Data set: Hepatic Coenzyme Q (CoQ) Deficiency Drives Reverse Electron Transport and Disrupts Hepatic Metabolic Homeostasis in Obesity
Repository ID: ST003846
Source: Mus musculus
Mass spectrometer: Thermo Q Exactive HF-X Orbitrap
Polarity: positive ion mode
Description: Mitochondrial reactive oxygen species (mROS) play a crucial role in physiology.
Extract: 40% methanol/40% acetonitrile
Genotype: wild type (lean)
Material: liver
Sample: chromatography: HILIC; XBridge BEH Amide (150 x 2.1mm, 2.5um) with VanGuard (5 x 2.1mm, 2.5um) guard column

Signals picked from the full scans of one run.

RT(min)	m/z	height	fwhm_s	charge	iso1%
7.47	320.032	2.5e5	8	-	-
7.47	125.000	2.4e5	7	-	-
7.47	106.050	2.4e5	5	-	-
7.47	537.697	2.2e5	8	-	-
7.49	280.092	1.6e7	13	1	9
7.49	537.195	1.2e7	10	1	16
7.49	221.019	4.8e5	13	1	6
7.49	553.169	4.6e5	10	1	21
7.51	336.087	2.5e5	12	-	-
7.54	189.124	3.9e5	8	1	8
7.56	106.050	4.9e5	9	1	3
7.63	88.076	5.1e5	16	-	-
7.63	188.007	3.7e5	81	-	-
7.66	128.954	7.8e5	12	-	-
7.72	385.129	1.3e6	10	1	14
7.74	280.092	2.7e6	10	-	-
7.74	104.108	3.5e5	11	-	-
7.77	216.063	6.4e6	7	1	6
7.77	258.110	3.9e6	8	1	8
7.77	238.045	2.7e6	7	1	5
7.77	198.053	2.4e6	7	1	5
7.77	260.027	6.2e5	10	1	5
7.77	495.148	2.7e5	8	1	16
7.77	453.101	2.6e5	7	-	-
7.77	195.003	2.5e5	7	-	-
7.77	431.119	2.3e5	7	-	-
7.82	212.053	4.1e5	13	1	9
7.82	190.071	2.4e5	13	1	8
7.89	248.113	1.8e6	10	1	10
7.91	334.186	7.7e5	12	1	14
7.93	203.053	9.4e5	8	1	6
7.93	198.085	5.1e5	8	1	6
7.95	176.103	3.5e5	10	1	7
7.95	159.077	3.1e5	11	1	7
8.02	332.170	2.6e5	13	1	16
8.12	128.954	9.7e5	24	1	1
8.15	290.160	3.9e6	9	1	14
8.24	388.254	3.8e5	553	1	19
8.26	262.129	1.2e6	6	1	10
8.26	192.024	8.1e5	7	1	4
8.26	133.086	6.1e5	187	-	-
8.26	214.006	2.9e5	10	1	6
8.29	148.061	1.1e7	7	1	6
8.29	276.144	7.5e6	6	1	13
8.29	130.050	4.4e6	7	1	5
8.29	84.045	1.3e6	7	1	4
8.29	102.055	6.3e5	7	-	-
8.29	227.034	3.1e5	7	-	-
8.29	170.043	2.2e5	6	-	-
8.31	195.123	6.1e6	312	-	-
8.31	290.135	1.7e6	7	1	12
8.31	312.116	3.5e5	7	1	9
8.31	177.112	2.9e5	186	-	-
8.33	170.093	3.8e5	11	1	6
8.35	334.186	6.0e5	7	1	14
8.40	173.079	2.1e6	66	1	6
8.45	222.080	3.2e5	6	-	-
8.47	158.013	1.1e6	91	-	-
8.47	128.954	9.0e5	34	-	-
8.52	306.155	1.8e6	6	1	13
8.52	262.982	2.7e5	36	-	-
8.54	162.076	4.7e5	6	1	4
8.59	261.145	7.5e6	7	1	12
8.59	134.045	4.5e5	10	1	4
8.66	200.023	7.4e5	54	1	6
8.66	350.181	5.0e5	7	1	14
8.68	186.009	8.3e5	81	-	-
8.68	180.979	5.2e5	55	-	-
8.82	560.079	7.5e5	6	1	17
8.87	205.082	1.5e6	7	1	7
8.89	130.050	3.3e5	24	1	5
8.91	348.070	1.4e7	9	1	11
8.91	370.052	1.3e6	7	1	10
8.91	136.062	4.3e5	12	1	6
8.91	392.034	3.3e5	7	-	-
8.94	129.103	2.3e5	100	-	-
8.99	173.021	4.5e6	8	1	3
8.99	98.985	2.8e6	8	-	-
8.99	195.003	1.1e6	8	-	-
8.99	426.048	4.1e5	12	1	7
8.99	216.985	3.5e5	8	-	-
8.99	306.130	2.8e5	8	1	11
9.01	137.108	2.7e5	132	-	-
9.04	114.092	3.4e6	227	1	7
9.04	121.967	1.1e6	80	-	-
9.04	122.082	8.3e5	58	-	-
9.04	88.076	6.9e5	122	-	-
9.04	123.965	5.3e5	82	-	-
9.04	100.113	4.2e5	131	-	-
9.08	664.116	2.7e6	5	1	21
9.08	123.056	1.4e6	7	1	6
9.08	332.562	6.6e5	5	2	21
9.08	686.099	2.3e5	7	1	24
9.11	608.089	1.3e6	7	1	17
9.11	149.024	5.6e5	341	-	-
9.11	333.140	5.2e5	4	-	-
9.11	204.087	3.8e5	7	-	-
9.11	630.071	2.2e5	7	-	-
9.20	325.043	5.7e6	6	1	10
9.20	97.029	1.1e6	6	1	4
9.20	347.025	9.3e5	7	1	9
9.20	213.016	6.8e5	6	-	-
9.20	369.007	2.5e5	7	1	11
9.20	74.097	2.5e5	201	-	-
9.27	489.115	6.3e5	6	1	15
9.30	137.046	6.1e5	7	1	5
9.30	349.054	6.1e5	7	1	10
9.34	405.010	6.1e5	8	1	10
9.34	584.089	4.8e5	8	1	17
9.34	239.002	2.7e5	13	-	-
9.37	447.068	3.7e5	5	-	-
9.37	324.059	2.6e5	5	-	-
9.43	130.050	2.8e5	11	-	-
9.43	147.077	2.6e5	11	-	-
9.49	142.948	4.0e5	18	-	-
9.51	151.097	1.6e6	307	-	-
9.51	168.123	2.2e5	204	-	-
9.55	277.140	2.8e5	5	1	10
9.58	142.027	1.1e6	7	1	2
9.58	324.059	5.1e5	5	1	8
9.58	164.009	3.2e5	8	-	-
9.58	112.051	2.3e5	5	-	-
9.67	194.058	6.0e5	8	1	5
9.72	364.065	2.3e6	7	1	11
9.72	152.057	5.1e5	7	-	-
9.72	386.047	3.8e5	7	1	11
9.74	122.081	7.0e5	20	-	-
9.74	219.005	6.0e5	7	1	7
9.74	237.016	3.0e5	7	-	-
9.74	273.037	2.5e5	7	-	-
9.74	313.029	2.2e5	7	-	-
9.76	88.076	6.8e5	40	-	-
9.76	89.060	6.0e5	311	-	-
9.76	133.086	5.3e5	20	-	-
9.79	100.113	4.0e5	20	-	-
9.81	128.954	3.8e5	20	-	-
9.83	457.169	3.1e5	12	1	21
9.85	229.088	5.4e5	12	2	15
9.85	359.125	2.2e5	112	-	-
9.88	239.001	3.9e5	12	-	-
9.90	103.956	6.2e6	23	1	2
9.90	674.073	1.6e6	11	1	23
9.90	186.009	1.4e6	108	1	5
9.90	428.037	1.2e6	11	1	11
9.90	131.962	6.9e5	23	-	-
9.90	613.159	5.2e5	11	1	23
9.90	254.071	3.5e5	74	1	12
9.90	74.097	2.6e5	58	-	-
9.90	696.055	2.6e5	11	1	25
9.90	281.048	2.4e5	11	-	-
9.90	210.089	2.4e5	12	-	-
9.92	144.982	2.7e7	25	1	4
9.92	121.966	1.9e6	32	1	2
9.92	233.915	1.3e6	95	-	-
9.92	235.913	1.1e6	111	1	5
9.92	133.960	3.1e5	15	-	-
10.04	262.051	1.6e6	9	1	4
10.04	284.033	2.2e5	11	-	-
10.06	184.073	2.5e7	11	1	5
10.06	206.055	3.6e6	11	1	5
10.06	114.092	3.4e6	44	-	-
10.06	222.029	3.0e5	11	1	7
10.08	127.039	2.9e5	7	1	7
10.08	225.016	2.7e5	7	-	-
10.08	261.037	2.2e5	8	-	-
10.08	243.026	2.2e5	8	-	-
10.10	283.019	2.3e5	8	1	9
10.21	133.086	6.0e5	19	-	-
10.33	100.113	4.5e5	93	-	-
10.35	122.082	6.3e5	92	-	-
10.42	121.967	9.2e5	74	-	-
10.42	133.086	5.7e5	73	-	-
10.51	225.208	3.7e5	383	-	-
10.59	177.112	2.7e5	142	-	-
10.75	114.092	3.3e6	70	-	-
10.80	399.145	1.2e6	21	1	15
10.84	173.079	1.0e6	172	-	-
10.84	88.076	7.0e5	73	-	-
11.16	128.954	8.7e5	96	-	-
11.37	137.108	2.6e5	112	-	-
11.51	140.002	2.8e6	124	-	-
11.54	110.072	2.8e5	30	-	-
11.54	74.097	2.7e5	54	-	-
11.63	110.072	2.9e5	12	-	-
11.68	88.076	6.5e5	10	-	-
11.68	145.986	3.1e5	23	-	-
11.71	133.086	5.4e5	12	-	-
11.71	100.113	3.8e5	9	-	-
11.71	123.965	3.0e5	12	-	-
11.71	137.108	2.4e5	12	-	-
11.73	122.082	5.5e5	26	-	-
11.78	100.113	4.2e5	16	-	-
11.80	156.077	1.4e6	59	-	-
11.80	128.954	8.1e5	20	-	-
11.83	140.002	2.8e6	17	-	-
11.83	89.060	5.7e5	13	-	-
11.83	133.086	5.5e5	14	-	-
11.85	144.982	6.8e6	19	-	-
11.85	146.980	3.1e6	19	-	-
11.85	171.149	1.1e6	17	-	-
11.85	88.076	6.6e5	16	-	-
11.85	203.150	5.8e5	31	1	9
11.90	151.097	1.4e6	17	-	-
11.90	158.013	6.6e5	29	-	-
11.90	121.967	6.5e5	16	-	-
11.90	74.097	2.5e5	13	-	-
11.92	123.965	3.1e5	13	-	-
12.02	145.986	2.8e5	6	-	-
12.04	110.072	3.0e5	19	-	-
12.14	128.954	8.0e5	131	-	-
12.14	74.097	2.7e5	13	-	-
12.38	74.097	2.6e5	13	-	-
12.43	114.092	3.2e6	30	-	-
12.43	121.966	7.1e5	33	-	-
12.45	100.113	4.0e5	30	-	-
12.45	123.965	3.2e5	31	-	-
12.50	133.086	6.2e5	34	-	-
12.52	151.097	1.6e6	31	1	7
12.52	173.079	9.8e5	46	-	-
12.52	168.123	2.3e5	495	-	-
12.57	242.642	6.3e5	10	2	26
12.59	116.071	2.5e6	19	1	5
12.59	133.097	2.1e6	18	1	5
12.59	115.087	1.0e6	18	1	5
12.70	74.097	3.0e5	16	1	6
12.82	175.119	1.8e6	17	1	6
12.84	144.982	9.5e6	132	1	5
12.84	156.077	2.6e6	101	1	7
12.84	121.967	8.5e5	104	-	-
12.84	88.076	8.2e5	105	-	-
12.84	110.072	6.0e5	91	-	-
12.84	123.965	4.0e5	105	-	-
12.84	74.097	2.9e5	13	-	-
12.91	114.092	3.8e6	107	-	-
13.03	122.082	7.8e5	136	-	-
13.03	115.095	2.5e5	132	-	-
13.22	246.181	9.1e6	12	1	12
13.27	100.113	5.0e5	107	-	-
13.29	74.097	2.9e5	78	-	-
13.43	171.149	1.2e6	134	-	-
13.43	149.023	6.5e5	136	-	-
13.48	84.082	6.5e5	20	1	7
13.48	169.095	3.9e5	26	1	6
13.48	129.103	2.9e5	30	1	7
13.50	147.113	4.4e6	20	1	7
13.50	130.087	3.0e6	20	1	6
13.50	151.097	1.5e6	102	-	-
13.58	161.129	6.2e5	11	1	8
13.58	144.102	2.3e5	11	1	8
13.65	191.139	3.1e5	26	1	10
14.03	292.202	5.4e5	39	-	-
14.20	140.002	4.5e6	134	-	-
14.20	97.992	3.1e5	69	-	-
14.32	114.092	3.5e6	56	-	-
14.32	156.077	5.9e5	51	-	-
14.34	88.076	7.0e5	49	-	-
14.34	128.954	5.1e5	64	-	-
14.41	121.966	6.7e5	61	-	-
14.41	74.097	2.8e5	56	-	-
14.67	189.160	1.5e6	45	1	10
14.91	100.113	4.5e5	57	-	-
14.98	123.965	3.3e5	62	-	-
15.25	74.097	3.0e5	15	-	-
15.30	97.992	4.3e5	78	-	-
15.38	161.129	7.7e5	23	1	8
15.43	181.029	3.5e6	84	1	6
15.43	158.013	2.1e6	114	-	-
15.43	180.979	4.7e5	35	1	4
15.46	140.002	1.1e7	35	1	5
15.46	98.976	2.3e6	27	1	2
15.46	158.997	4.3e5	17	1	4
15.46	143.995	2.4e5	23	1	5
15.48	144.982	7.3e6	81	1	4
15.48	200.023	1.7e6	18	1	6
15.48	122.081	9.0e5	230	1	4
15.48	121.967	6.3e5	15	-	-
15.48	177.007	3.1e5	24	1	5
15.50	218.034	2.7e5	21	1	7
15.62	194.118	2.2e5	212	-	-
15.88	281.048	4.0e5	147	-	-
16.32	88.076	8.6e5	222	-	-
16.37	239.001	1.6e6	145	-	-
16.60	252.163	4.2e5	10	2	24
16.66	123.056	2.9e5	167	-	-
16.73	100.113	5.2e5	231	-	-
17.78	391.284	2.3e5	13	1	25
17.80	371.316	2.5e5	11	1	24
17.94	137.108	3.1e5	502	-	-
19.06	173.079	1.5e6	157	1	7
19.06	186.009	8.8e5	99	1	6
19.06	121.966	7.1e5	178	-	-
19.06	237.911	2.4e5	64	-	-
19.06	254.071	2.2e5	107	1	12
19.08	233.915	1.2e6	68	1	7
19.08	123.965	3.4e5	177	1	2
19.18	274.941	3.1e5	62	1	9
19.18	179.035	2.3e5	36	1	4
19.53	130.159	4.0e5	51	1	10
20.29	178.123	1.2e6	23	1	11
21.47	129.103	3.2e5	14	1	6
21.73	179.035	3.1e6	21	1	4
21.73	297.202	4.6e5	26	-	-
21.73	267.968	4.0e5	17	-	-
21.73	269.966	3.7e5	15	1	6
21.73	253.176	2.3e5	46	-	-
